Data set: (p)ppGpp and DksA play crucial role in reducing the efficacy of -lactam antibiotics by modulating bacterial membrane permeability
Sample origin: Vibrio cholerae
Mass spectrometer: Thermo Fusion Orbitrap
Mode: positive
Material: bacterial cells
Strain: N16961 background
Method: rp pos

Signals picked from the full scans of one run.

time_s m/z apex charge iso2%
802 145.0347 4.3e3 - -
802 229.1435 4.3e3 - -
802 177.1274 4.2e3 - -
804 165.1387 6.1e3 - -
806 129.0660 5.4e3 - -
806 201.1122 5.4e3 - -
806 152.0165 4.7e3 - -
806 215.2006 4.4e3 - -
807 141.0910 1.6e4 - -
807 306.2429 5.4e3 - -
807 158.0029 4.7e3 - -
809 127.9794 4.3e3 - -
811 163.0754 4.1e3 - -
813 162.9914 3.9e4 - -
813 129.0546 7.6e3 - -
813 278.2327 5.2e3 - -
813 175.9852 4.8e3 - -
814 141.0910 1.4e4 - -
814 183.1014 1.1e4 - -
814 115.0389 7.2e3 - -
814 143.0816 6.4e3 - -
814 267.1956 5.2e3 - -
814 103.0391 4.3e3 - -
814 167.0693 3.5e3 - -
814 196.1777 3.3e3 - -
816 117.9894 5.4e3 - -
816 131.0016 3.3e3 - -
818 148.9758 3.9e4 - -
818 181.0845 6.0e3 - -
818 144.1101 4.2e3 - -
818 95.0493 3.8e3 - -
820 594.1582 5.6e3 - -
820 597.6783 5.5e3 - -
821 165.0910 2.4e4 - -
821 194.1468 4.0e3 - -
823 235.1905 3.8e3 - -
825 129.0660 5.7e3 - -
825 102.0632 3.8e3 - -
827 128.1152 5.7e3 - -
827 217.1587 4.0e3 - -
830 162.9914 3.2e4 - -
832 139.1392 4.7e3 - -
